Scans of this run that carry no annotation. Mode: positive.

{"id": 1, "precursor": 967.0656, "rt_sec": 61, "peaks": [[169.9829,7],[366.9206,8],[409.1760,10],[471.2128,9],[627.8492,6],[631.7203,7],[657.7484,8],[709.7013,8],[715.9160,6],[738.4884,8],[784.6731,7],[796.8196,8],[921.1464,7],[922.0052,100],[923.0034,26],[924.0120,7],[924.1896,10],[928.3822,8]]}

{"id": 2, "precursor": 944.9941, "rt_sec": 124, "peaks": [[242.2711,33],[313.2014,23],[547.5768,29],[572.8406,28],[580.6841,23],[601.0939,30],[613.0886,22],[616.2131,26],[620.7661,21],[633.9501,28],[748.1183,25],[760.9335,32],[777.6334,24],[802.8120,25],[868.1105,23],[870.2555,32],[933.0755,27],[945.0012,100]]}

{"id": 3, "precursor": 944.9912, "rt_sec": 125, "peaks": [[126.0308,16],[331.2118,16],[392.1628,27],[557.7831,18],[576.7057,14],[584.0999,14],[664.7050,17],[664.8177,15],[666.9567,14],[671.3790,15],[758.6707,18],[760.6266,18],[782.8307,23],[825.9791,21],[881.3623,17],[931.3823,15],[942.0413,17],[944.9874,100]]}

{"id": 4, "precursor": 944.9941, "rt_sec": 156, "peaks": [[439.9227,23],[548.1870,23],[574.6030,15],[598.8160,21],[605.4693,21],[610.7192,27],[620.7272,15],[637.7755,16],[694.6633,17],[700.8066,25],[719.1645,18],[762.6627,24],[774.2401,17],[813.7484,19],[829.4056,12],[866.3612,18],[941.5419,13],[944.9907,100]]}

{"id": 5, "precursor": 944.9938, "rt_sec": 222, "peaks": [[156.0424,54],[355.1630,40],[387.4220,57],[406.6708,47],[507.5023,66],[512.1837,39],[549.4067,44],[572.8029,46],[597.4301,37],[601.0212,58],[656.8413,48],[670.7356,36],[738.2670,58],[760.6653,36],[783.1370,51],[842.8842,41],[869.1129,48],[944.9937,100]]}

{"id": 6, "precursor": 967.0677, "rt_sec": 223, "peaks": [[153.9981,17],[227.1708,14],[251.1161,11],[363.9188,9],[379.0711,14],[392.0370,9],[506.5043,13],[527.1418,9],[579.2485,13],[620.9648,10],[657.2287,11],[708.8597,10],[788.7993,11],[803.2802,10],[825.4427,10],[832.8323,10],[922.0042,100],[923.0260,20]]}

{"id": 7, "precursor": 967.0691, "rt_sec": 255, "peaks": [[169.1055,13],[176.9863,12],[259.0881,12],[329.1711,11],[347.0580,12],[461.0972,14],[478.9859,17],[484.2251,12],[517.8136,17],[524.9898,12],[594.9451,12],[653.8848,11],[670.1541,11],[884.1445,13],[922.0095,100],[922.1280,15],[923.0015,22],[924.0266,17]]}

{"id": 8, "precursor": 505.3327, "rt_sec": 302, "peaks": [[86.0975,11],[138.0400,10],[149.0020,9],[185.9102,8],[198.9989,8],[203.0744,8],[208.9747,7],[247.0844,10],[282.1798,7],[323.2006,9],[339.2295,10],[353.2249,9],[397.9390,8],[439.9180,9],[442.9878,8],[446.9335,9],[483.2673,9],[505.3338,100]]}

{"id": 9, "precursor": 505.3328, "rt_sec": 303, "peaks": [[82.0280,10],[121.0640,16],[170.9950,10],[179.8165,8],[195.9735,10],[201.0427,9],[219.0002,10],[247.9726,10],[250.9647,8],[294.1855,10],[296.1969,11],[334.9411,8],[338.9695,10],[350.1010,9],[387.1987,10],[415.1362,9],[465.1779,10],[505.3339,100]]}

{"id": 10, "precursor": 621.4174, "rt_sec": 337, "peaks": [[120.0813,17],[135.0275,16],[136.0086,21],[143.0808,18],[205.9342,25],[213.9553,16],[258.9825,17],[277.9816,18],[285.2179,17],[287.0492,17],[288.1516,19],[328.9511,17],[340.8755,19],[343.4125,18],[553.4163,19],[566.3367,17],[583.0292,16],[621.4180,100]]}

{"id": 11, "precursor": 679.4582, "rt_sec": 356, "peaks": [[69.0612,15],[139.0227,17],[169.0021,14],[236.9972,14],[250.9649,13],[276.9421,13],[312.2034,12],[355.2193,16],[385.0547,15],[389.9303,13],[391.1363,12],[396.8456,14],[419.0299,13],[506.9876,13],[536.9493,15],[630.3822,13],[661.3835,12],[679.4588,100]]}

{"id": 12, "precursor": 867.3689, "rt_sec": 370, "peaks": [[451.0701,4],[453.1654,100],[454.1709,23],[455.1688,17],[456.1657,5]]}

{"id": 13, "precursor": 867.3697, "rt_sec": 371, "peaks": [[197.1776,5],[437.1986,4],[453.1657,100],[453.2318,6],[453.2469,6],[454.1693,33],[455.1685,14],[456.1693,6]]}

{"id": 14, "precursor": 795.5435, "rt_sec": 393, "peaks": [[133.9669,12],[184.0772,15],[185.0792,15],[215.1580,12],[302.1560,13],[303.0585,11],[321.0104,11],[391.0734,11],[394.2680,11],[479.1905,12],[484.2909,11],[520.2230,11],[619.2621,11],[658.4116,12],[680.1434,13],[735.0517,16],[793.4736,12],[795.5363,100]]}

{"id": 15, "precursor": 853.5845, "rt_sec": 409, "peaks": [[104.1075,13],[117.0969,17],[172.1148,14],[179.0090,12],[184.0774,21],[185.0900,13],[256.9616,17],[264.9151,15],[412.0885,12],[418.0905,15],[459.2419,13],[496.3468,17],[563.0116,14],[578.3065,12],[591.8414,13],[792.4045,13],[808.0060,23],[853.5792,100]]}

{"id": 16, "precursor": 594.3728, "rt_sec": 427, "peaks": [[93.0669,7],[104.1048,8],[111.0466,10],[124.9971,7],[130.0662,7],[171.0654,14],[184.0744,100],[185.0761,17],[214.0892,7],[243.1261,8],[254.0321,7],[281.1725,9],[308.3065,7],[351.1809,9],[453.3229,12],[454.3239,10],[500.3228,7],[594.3735,18]]}

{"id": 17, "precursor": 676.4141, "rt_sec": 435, "peaks": [[86.0957,17],[104.1056,10],[149.8891,12],[155.0038,12],[159.0816,11],[184.0743,100],[185.0730,11],[251.0308,12],[258.8578,10],[280.6894,11],[305.2287,12],[318.2100,13],[339.1126,10],[349.2344,48],[350.2366,20],[377.2093,11],[555.2559,10],[616.3469,12]]}

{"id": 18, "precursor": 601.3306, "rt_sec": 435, "peaks": [[83.0883,11],[120.9658,11],[151.0424,12],[156.0122,11],[184.0759,10],[236.0647,11],[241.1804,10],[280.0703,10],[317.0692,14],[339.2190,10],[341.3036,100],[342.3060,36],[352.2620,12],[406.8192,11],[422.2765,10],[454.9923,10],[471.1698,10],[583.3367,11]]}

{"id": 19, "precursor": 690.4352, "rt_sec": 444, "peaks": [[129.1000,10],[145.0661,12],[150.0523,10],[184.0717,100],[185.0739,12],[207.9934,10],[269.9833,10],[291.0306,10],[292.9089,13],[341.3036,20],[349.2373,19],[367.2447,12],[411.0937,10],[424.0583,10],[425.0126,10],[437.2169,10],[505.3555,11],[673.4125,13]]}

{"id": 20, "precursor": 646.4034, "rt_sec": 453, "peaks": [[74.9865,11],[86.0589,10],[124.9986,26],[175.1139,12],[184.0731,100],[184.1097,13],[185.0658,9],[186.0867,9],[207.9971,10],[299.0991,12],[325.2664,13],[347.2195,11],[368.2702,10],[390.1269,10],[395.2873,11],[445.1878,13],[487.3538,9],[546.3458,21]]}

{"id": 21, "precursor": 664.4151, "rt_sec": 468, "peaks": [[86.0976,20],[91.0548,12],[125.0020,16],[137.0609,10],[145.8597,9],[178.0564,8],[184.0733,100],[185.0786,12],[291.3598,10],[321.2349,14],[351.2555,10],[365.0651,9],[367.2979,10],[394.8880,11],[408.1717,8],[477.3561,14],[537.0186,10],[662.3912,18]]}

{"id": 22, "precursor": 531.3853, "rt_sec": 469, "peaks": [[104.1137,15],[136.9306,9],[161.0180,9],[166.0485,11],[196.9992,11],[283.1794,9],[309.0469,12],[315.9129,11],[329.0270,9],[341.2979,9],[378.8661,9],[382.1076,9],[416.2554,10],[443.2948,12],[471.3382,9],[507.3503,10],[511.3386,9],[531.3855,100]]}

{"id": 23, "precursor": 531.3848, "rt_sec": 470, "peaks": [[115.9124,9],[140.0676,9],[143.0114,9],[149.0967,10],[164.9293,9],[170.9743,9],[234.8811,10],[242.2837,9],[253.1487,11],[313.9654,9],[339.0576,9],[348.3701,10],[364.7193,14],[367.0425,9],[467.1224,18],[491.3283,9],[498.3636,10],[531.3832,100]]}

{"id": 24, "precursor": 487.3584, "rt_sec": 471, "peaks": [[89.9447,10],[125.0931,10],[157.0945,12],[171.0393,16],[191.0434,16],[212.2114,9],[233.0294,13],[270.9670,10],[296.2179,15],[301.1753,12],[303.0757,15],[317.9263,12],[335.1414,13],[384.2139,13],[419.2658,13],[431.7265,11],[468.3218,14],[487.3589,100]]}

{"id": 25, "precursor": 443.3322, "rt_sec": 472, "peaks": [[95.0875,9],[107.0858,11],[109.0998,9],[125.0109,9],[146.1070,7],[171.0551,8],[184.0780,11],[201.0486,8],[215.1434,9],[258.0015,8],[282.1133,11],[311.3015,9],[316.1674,7],[345.2386,9],[441.0525,12],[441.2401,8],[441.3189,8],[443.3342,100]]}

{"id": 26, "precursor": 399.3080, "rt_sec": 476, "peaks": [[93.0670,13],[95.0875,12],[105.0692,11],[107.0488,9],[142.0746,10],[157.0969,12],[159.1196,11],[201.1670,9],[203.1369,10],[223.1517,20],[225.9860,11],[228.1607,11],[299.2606,9],[321.2100,11],[340.3511,10],[363.3049,9],[363.3466,16],[399.3078,100]]}

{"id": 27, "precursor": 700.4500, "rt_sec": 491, "peaks": [[85.9538,10],[104.1056,9],[130.8450,8],[184.0733,100],[184.1339,9],[185.0750,9],[265.1546,9],[278.1906,16],[283.0122,10],[328.9874,8],[331.2302,8],[340.2851,9],[391.2307,9],[516.4035,10],[518.3930,9],[582.0125,9],[632.4003,9],[700.4493,31]]}

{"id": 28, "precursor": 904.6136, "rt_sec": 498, "peaks": [[117.0755,12],[145.1213,13],[154.0378,14],[162.0616,15],[184.0726,100],[191.1564,12],[205.1593,18],[238.0912,14],[287.2046,15],[292.1101,12],[313.2747,20],[351.2744,12],[354.3024,14],[478.2690,12],[552.1833,12],[724.3347,14],[850.5553,12],[866.5084,12]]}

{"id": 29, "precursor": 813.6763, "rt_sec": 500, "peaks": [[83.0811,12],[99.0810,13],[106.9666,12],[155.0063,12],[161.1568,11],[184.0739,100],[185.0774,19],[279.2701,15],[318.1109,13],[332.1897,11],[364.2490,13],[395.2318,12],[421.2303,12],[435.7633,13],[614.4536,11],[760.3151,12],[796.5566,12],[810.5196,15]]}

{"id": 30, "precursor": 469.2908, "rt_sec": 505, "peaks": [[100.0609,13],[140.0673,25],[176.8940,12],[191.1041,9],[200.0409,10],[239.0921,11],[241.1003,11],[285.3312,8],[297.1461,10],[299.2504,8],[343.2275,69],[344.2290,21],[345.2298,23],[361.2341,8],[368.2245,8],[432.2146,8],[444.7894,13],[469.2924,100]]}

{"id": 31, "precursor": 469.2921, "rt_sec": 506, "peaks": [[87.0927,16],[100.9915,14],[119.0863,12],[136.0643,15],[137.1284,12],[140.0656,22],[185.0223,12],[252.8927,12],[297.9276,14],[306.2435,15],[343.2253,100],[344.2301,34],[354.0550,13],[391.3524,20],[407.3164,13],[416.2674,13],[453.4586,11],[469.2905,96]]}

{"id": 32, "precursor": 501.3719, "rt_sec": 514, "peaks": [[159.1218,13],[210.9539,11],[237.0402,11],[252.0686,10],[284.2007,16],[289.2057,11],[302.0042,12],[317.1828,10],[339.1568,10],[339.2337,12],[343.1993,11],[344.9397,12],[353.9694,12],[415.1816,11],[457.2884,12],[469.2865,17],[473.9834,10],[501.3740,100]]}

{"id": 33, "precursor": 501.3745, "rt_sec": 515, "peaks": [[149.0290,9],[160.0258,9],[185.9268,9],[200.8571,9],[214.1330,12],[214.9017,9],[215.0415,9],[215.0707,8],[229.1739,10],[333.2375,7],[340.2927,10],[343.2068,9],[350.3808,8],[413.2883,10],[420.2072,9],[469.2854,8],[470.2948,8],[501.3731,100]]}

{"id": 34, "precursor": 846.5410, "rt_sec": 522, "peaks": [[151.1109,9],[173.1674,9],[184.0742,100],[184.1208,9],[185.0738,19],[187.2409,9],[229.0955,10],[266.9997,9],[310.2979,9],[329.1858,9],[415.2827,10],[592.3398,9],[634.4085,9],[733.0323,10],[758.4655,13],[760.4467,10],[807.9975,20],[846.5461,26]]}

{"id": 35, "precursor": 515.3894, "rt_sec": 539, "peaks": [[48.9587,13],[81.0785,16],[103.0758,16],[104.1056,11],[109.1021,15],[139.1517,14],[143.0168,14],[163.1083,12],[205.9885,19],[223.0967,12],[312.2948,20],[315.1820,11],[332.1498,12],[363.0321,15],[449.1093,13],[459.3106,12],[477.2909,13],[515.3896,100]]}

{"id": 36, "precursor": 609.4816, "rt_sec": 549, "peaks": [[115.0877,9],[124.9398,9],[138.0892,9],[158.9663,7],[186.9390,8],[219.1418,8],[242.8535,9],[251.2359,9],[284.3246,12],[327.2275,100],[327.8130,9],[328.2289,16],[345.2793,9],[369.0486,8],[437.2376,8],[531.3447,9],[564.9992,9],[607.3953,10]]}

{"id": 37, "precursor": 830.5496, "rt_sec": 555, "peaks": [[171.1252,11],[184.0725,100],[188.1040,11],[193.9891,12],[199.1197,11],[258.7875,11],[284.1603,11],[354.8111,10],[377.2080,11],[395.3186,11],[407.2404,11],[447.2324,11],[473.3557,10],[530.2637,10],[647.0205,10],[655.5329,13],[765.4814,11],[830.5560,15]]}

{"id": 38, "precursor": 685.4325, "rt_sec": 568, "peaks": [[81.0713,12],[131.0383,9],[161.1340,9],[168.0679,8],[184.0729,10],[191.9044,9],[285.8113,8],[289.2189,8],[351.2479,9],[356.3366,10],[364.2564,8],[419.3107,9],[484.3914,8],[511.3744,8],[545.4443,8],[609.9136,8],[683.4440,8],[685.4333,100]]}

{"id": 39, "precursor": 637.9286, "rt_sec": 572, "peaks": [[87.0437,67],[117.0947,53],[135.1153,43],[145.0889,52],[175.1340,100],[203.1293,100],[229.1442,46],[233.1677,69],[258.1611,40],[265.1772,40],[316.1956,40],[533.3992,40],[553.8516,38],[563.1672,48],[592.2670,41],[592.3685,40],[593.5835,38],[635.2377,46]]}

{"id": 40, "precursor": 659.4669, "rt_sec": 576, "peaks": [[87.0445,14],[117.0904,9],[157.0847,9],[184.8894,11],[185.8914,9],[243.0146,9],[245.1326,10],[312.2996,13],[372.0524,11],[383.1497,10],[433.7820,10],[439.2077,16],[495.2686,49],[551.3327,24],[551.4451,12],[563.3749,9],[584.0524,9],[659.4646,100]]}

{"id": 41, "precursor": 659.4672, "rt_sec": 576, "peaks": [[95.0876,12],[136.0598,11],[206.7767,9],[277.1804,10],[279.9573,10],[292.1609,14],[383.1362,9],[399.2491,11],[410.0091,9],[425.0699,10],[439.2027,10],[453.4039,11],[454.7339,11],[495.2696,38],[551.3290,100],[607.3956,39],[657.3732,12],[659.4659,50]]}

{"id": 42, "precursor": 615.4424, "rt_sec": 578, "peaks": [[62.0685,11],[132.9888,12],[198.9992,12],[218.9830,9],[231.0705,14],[233.1693,10],[242.2901,13],[312.2850,11],[315.3339,9],[341.2099,9],[356.0780,9],[383.2628,12],[465.2473,9],[530.9509,11],[533.8175,9],[573.3549,11],[612.9075,10],[615.4420,100]]}

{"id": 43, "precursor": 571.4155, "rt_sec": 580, "peaks": [[109.0468,11],[125.0932,15],[181.0797,12],[199.1141,13],[227.1889,10],[241.0724,13],[284.2978,23],[303.2697,14],[312.3194,11],[333.2048,13],[372.1751,13],[386.1282,15],[444.9862,13],[486.0204,16],[494.1659,14],[529.2755,11],[529.3487,11],[571.4155,100]]}

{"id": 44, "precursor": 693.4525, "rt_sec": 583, "peaks": [[87.0445,13],[111.0738,10],[132.0939,10],[166.1253,12],[185.8832,10],[204.9854,10],[286.2550,11],[352.2022,10],[426.3329,12],[437.2178,32],[462.1435,10],[484.3738,10],[495.2578,14],[650.2452,11],[677.5950,10],[678.5837,11],[689.5098,10],[693.4520,100]]}

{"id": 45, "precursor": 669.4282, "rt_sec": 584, "peaks": [[87.0447,24],[186.1489,14],[200.1177,25],[203.1248,28],[212.1275,12],[235.1524,13],[258.1642,16],[261.1678,23],[287.1807,13],[359.2017,20],[386.1711,14],[484.3724,14],[609.3867,13],[653.4570,16],[658.0902,15],[661.7720,13],[667.4402,19],[669.4254,100]]}

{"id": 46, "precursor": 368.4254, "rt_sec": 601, "peaks": [[107.0941,6],[112.0440,6],[123.1158,7],[152.0606,5],[160.9879,7],[162.9155,6],[182.0898,7],[183.1872,10],[202.8964,6],[213.1336,8],[223.2157,9],[319.6588,8],[324.3295,40],[324.3918,6],[325.3257,11],[338.3374,6],[352.7588,6],[368.4251,100]]}

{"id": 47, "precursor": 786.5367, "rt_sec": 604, "peaks": [[97.0671,19],[117.0911,43],[117.1162,22],[157.1171,18],[165.0996,18],[175.1316,27],[184.0731,54],[186.1200,42],[193.1097,18],[215.1466,29],[233.1753,26],[244.1728,22],[245.1699,20],[273.1857,18],[273.6965,18],[291.2094,20],[593.7919,18],[786.5362,100]]}

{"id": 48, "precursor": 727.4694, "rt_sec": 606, "peaks": [[87.0452,12],[117.0895,6],[140.9135,4],[185.1116,7],[200.1226,12],[203.1253,8],[215.1579,4],[244.1593,4],[258.1659,12],[685.4335,100],[685.5507,8],[686.4363,41],[687.4422,14],[688.4427,5],[689.5203,5],[724.8206,6],[725.5002,5],[727.4735,28]]}

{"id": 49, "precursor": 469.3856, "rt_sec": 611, "peaks": [[125.0932,8],[139.0346,8],[184.8960,9],[204.9799,8],[206.9941,8],[283.0524,7],[310.1418,6],[333.8185,7],[338.1801,7],[357.7229,14],[425.3224,7],[426.3251,8],[426.7931,14],[466.5045,7],[466.7793,9],[467.2870,7],[467.3894,7],[469.3837,100]]}

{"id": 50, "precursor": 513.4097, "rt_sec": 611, "peaks": [[163.0753,10],[207.0856,10],[235.0795,10],[251.8382,12],[255.1519,11],[256.9108,10],[267.0615,10],[283.2598,20],[283.8322,11],[284.2778,10],[289.1245,12],[326.9752,10],[371.1521,17],[408.7887,11],[447.9603,9],[449.2823,9],[511.3029,9],[513.4116,100]]}

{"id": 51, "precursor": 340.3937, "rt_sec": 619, "peaks": [[65.9760,9],[85.1026,18],[111.0801,12],[134.0154,12],[142.1219,13],[149.1162,7],[154.1265,10],[155.1821,12],[184.8900,8],[215.9810,8],[281.1059,10],[296.2899,10],[296.3207,11],[337.3214,9],[340.3903,100]]}

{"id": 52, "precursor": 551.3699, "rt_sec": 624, "peaks": [[116.0710,65],[117.9611,58],[200.9754,66],[214.9744,58],[216.9228,59],[219.1124,72],[233.1712,63],[300.8066,60],[333.1069,65],[345.2350,70],[371.2401,83],[379.2595,72],[387.2815,57],[421.3159,57],[467.8621,58],[492.9207,59],[549.3723,91],[551.3723,100]]}

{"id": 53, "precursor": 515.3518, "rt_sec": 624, "peaks": [[121.1014,13],[157.1221,17],[162.0514,17],[184.8873,14],[203.0945,16],[256.2643,15],[257.2549,15],[274.8026,14],[285.8181,16],[305.1524,18],[310.8422,15],[349.1797,24],[363.1648,15],[363.7863,16],[381.8086,18],[408.7963,17],[513.4126,31],[515.3471,100]]}

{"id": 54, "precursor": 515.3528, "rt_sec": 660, "peaks": [[82.9452,11],[102.8479,13],[143.0167,10],[177.1610,11],[187.9051,12],[193.0047,12],[218.9711,15],[256.2607,14],[273.7918,10],[300.0966,10],[313.1595,10],[316.9949,13],[318.8005,11],[357.1401,13],[385.2654,10],[422.2466,11],[428.7992,14],[515.3540,100]]}

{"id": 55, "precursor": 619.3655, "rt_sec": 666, "peaks": [[95.0856,12],[200.9500,12],[213.0087,14],[229.0444,12],[259.0531,12],[288.8069,12],[311.1192,12],[313.1682,12],[329.9292,13],[338.3079,13],[346.2330,17],[369.0182,13],[389.3145,13],[428.0341,12],[451.6744,12],[523.0426,13],[573.3625,17],[619.3689,100]]}

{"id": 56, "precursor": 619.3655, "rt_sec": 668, "peaks": [[146.9348,11],[216.9227,13],[231.1641,12],[264.9928,17],[280.1701,12],[283.1426,13],[284.9819,14],[302.9686,14],[371.1519,14],[387.2540,16],[433.2398,14],[451.3363,13],[473.3687,15],[551.3470,14],[617.3892,12],[617.5383,18],[617.5918,13],[619.3647,100]]}

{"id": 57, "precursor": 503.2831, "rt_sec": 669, "peaks": [[101.0696,14],[127.0373,9],[136.9959,9],[168.8887,9],[181.9503,10],[196.1215,10],[227.9478,12],[233.1178,9],[242.2841,10],[265.1743,12],[268.9751,9],[283.2533,14],[309.1276,10],[337.1684,10],[364.9857,10],[399.2343,20],[501.3766,17],[503.2819,100]]}

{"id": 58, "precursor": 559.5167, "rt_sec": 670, "peaks": [[161.0157,11],[190.9668,10],[226.9555,20],[235.7964,13],[244.1317,10],[278.9972,11],[297.2732,10],[330.2545,12],[371.1639,15],[430.9842,10],[447.3465,10],[516.3273,11],[525.1273,13],[530.1546,10],[556.3486,11],[557.3525,13],[557.3994,11],[559.5170,100]]}

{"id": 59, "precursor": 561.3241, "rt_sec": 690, "peaks": [[90.9771,11],[120.9927,14],[158.9610,13],[166.9129,15],[174.0160,11],[184.8819,11],[223.8813,12],[262.8809,11],[284.8344,11],[310.3095,13],[319.0689,13],[515.3218,14],[539.4722,11],[558.8218,12],[559.3787,60],[559.5200,68],[559.5649,24],[561.3218,100]]}

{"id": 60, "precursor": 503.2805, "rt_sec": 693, "peaks": [[90.9808,15],[162.9991,21],[213.0057,13],[216.9168,14],[231.0704,18],[252.8746,18],[257.0891,17],[302.0143,16],[341.1987,15],[368.9531,16],[375.7886,18],[425.6847,16],[456.7877,23],[457.2766,35],[458.2631,16],[501.3428,22],[501.3744,27],[503.2815,100]]}

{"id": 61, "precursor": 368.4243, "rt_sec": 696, "peaks": [[86.0995,7],[113.9117,5],[139.9596,6],[162.0464,5],[176.0674,5],[182.8926,4],[183.1860,4],[215.0678,5],[230.2102,4],[232.0234,4],[238.2077,5],[274.8852,4],[299.1989,4],[324.3230,40],[325.3316,5],[327.2197,5],[349.3248,5],[368.4240,100]]}

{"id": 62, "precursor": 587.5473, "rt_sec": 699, "peaks": [[91.9560,11],[158.9632,16],[181.0127,10],[191.0214,10],[257.9023,15],[269.2453,10],[284.9817,10],[293.2897,11],[317.1823,10],[325.0581,13],[340.1491,11],[398.8636,11],[449.7917,11],[477.1950,12],[502.5793,12],[506.9962,12],[565.3862,10],[587.5427,100]]}

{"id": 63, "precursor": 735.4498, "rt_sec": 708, "peaks": [[120.0036,14],[174.9403,15],[206.1449,19],[215.1786,19],[226.9500,36],[256.9491,19],[294.9299,15],[315.0093,24],[352.9454,17],[378.8316,16],[417.1890,14],[424.9923,18],[534.3735,14],[537.0421,16],[597.5426,15],[613.3063,15],[675.4191,15],[735.4511,100]]}

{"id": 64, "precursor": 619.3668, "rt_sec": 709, "peaks": [[115.0836,15],[156.8654,13],[176.0620,15],[179.0864,13],[192.0448,11],[216.9236,12],[300.9408,11],[346.9062,15],[384.8011,12],[485.3495,11],[517.3161,11],[553.9450,14],[601.7378,12],[615.5229,12],[617.4149,13],[617.4596,11],[617.4971,11],[619.3627,100]]}

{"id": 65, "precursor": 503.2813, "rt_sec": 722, "peaks": [[122.0724,10],[175.0349,12],[184.8954,9],[252.8833,10],[258.9571,10],[265.8705,9],[271.8908,11],[272.2350,10],[326.9858,11],[357.1893,12],[376.7990,10],[399.2313,15],[432.2929,13],[457.2737,23],[458.2768,10],[501.3918,11],[501.4073,17],[503.2832,100]]}

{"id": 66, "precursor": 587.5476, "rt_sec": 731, "peaks": [[96.9224,24],[97.0633,20],[158.9640,25],[198.9180,19],[213.0291,20],[216.9243,44],[233.0389,19],[252.8772,17],[254.9869,17],[261.0921,19],[283.2633,16],[345.7710,21],[353.2368,16],[447.7711,18],[559.4239,17],[585.4194,27],[585.5287,25],[587.5457,100]]}

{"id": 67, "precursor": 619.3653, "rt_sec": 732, "peaks": [[105.9842,14],[123.9399,19],[135.0000,17],[156.1346,15],[183.0675,16],[213.0118,14],[216.9220,23],[222.1953,14],[245.1546,16],[389.3148,15],[438.2904,16],[569.5307,15],[573.3643,14],[574.3549,23],[615.5604,18],[616.5222,29],[617.5807,19],[619.3660,100]]}

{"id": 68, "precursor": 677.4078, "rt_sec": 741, "peaks": [[82.9417,12],[131.0361,18],[134.0363,16],[135.0035,30],[158.9614,12],[176.0622,11],[315.1929,13],[316.1959,13],[395.8448,13],[495.0240,12],[505.3022,13],[609.4162,12],[640.8923,15],[652.5048,14],[654.9230,12],[675.4043,15],[675.4576,20],[677.4088,100]]}

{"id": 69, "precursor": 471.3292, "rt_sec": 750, "peaks": [[107.9619,12],[162.0515,11],[176.0648,12],[177.0501,14],[213.0059,11],[244.8465,12],[281.9834,12],[283.0158,12],[299.1508,11],[338.2497,12],[338.8056,14],[371.2365,12],[372.9582,11],[395.1609,10],[413.2318,16],[427.2597,17],[446.4891,15],[471.3284,100]]}

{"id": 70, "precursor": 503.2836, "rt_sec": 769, "peaks": [[115.9641,19],[162.0624,14],[179.1007,15],[184.8882,17],[201.0518,17],[213.1338,18],[230.9880,21],[241.0390,18],[248.9259,17],[266.8443,16],[295.2342,26],[298.9792,15],[317.1407,16],[356.6940,17],[457.2798,58],[457.3314,17],[459.2903,19],[503.2820,100]]}

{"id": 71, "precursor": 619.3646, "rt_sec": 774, "peaks": [[80.9514,17],[82.9416,15],[106.9665,14],[149.0215,17],[190.0255,15],[200.9809,15],[249.9394,15],[351.2404,15],[381.1523,14],[436.9798,17],[457.8036,26],[515.3288,17],[533.2707,16],[537.4745,21],[616.5733,26],[617.3947,15],[617.4725,20],[619.3610,100]]}

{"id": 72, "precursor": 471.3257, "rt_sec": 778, "peaks": [[118.0860,7],[119.9532,10],[135.1174,10],[137.1002,9],[138.0655,9],[163.0267,8],[217.2591,7],[221.0730,10],[275.1118,10],[281.1420,10],[366.9582,8],[373.0454,12],[417.7443,8],[428.2881,11],[429.2389,10],[469.2594,8],[469.3875,14],[471.3250,100]]}

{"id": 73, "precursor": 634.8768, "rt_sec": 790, "peaks": [[87.0408,13],[90.9779,24],[158.9645,33],[174.9534,12],[181.9475,11],[226.9516,100],[228.9602,12],[267.9490,13],[274.9707,14],[277.1506,13],[278.8177,13],[326.0053,13],[327.3094,11],[354.3411,12],[362.9206,14],[370.8036,15],[464.7543,13],[588.3552,11]]}

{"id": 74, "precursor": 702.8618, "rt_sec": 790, "peaks": [[117.0926,8],[158.9633,12],[184.0908,8],[209.0440,9],[226.9526,100],[227.0002,9],[229.2881,9],[230.9776,9],[270.0127,8],[294.9325,14],[310.9930,8],[362.9261,23],[365.8822,11],[409.2568,9],[430.9131,14],[431.9252,11],[432.8857,8],[499.8296,9]]}

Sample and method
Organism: Mus musculus
Mass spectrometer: maXis
Preparation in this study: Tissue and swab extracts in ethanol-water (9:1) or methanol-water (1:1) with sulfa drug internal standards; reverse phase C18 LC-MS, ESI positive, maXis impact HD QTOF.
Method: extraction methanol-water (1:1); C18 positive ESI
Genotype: specific pathogen free
Extract: methanol-water (1:1)
Health: healthy
Sex: female
Project: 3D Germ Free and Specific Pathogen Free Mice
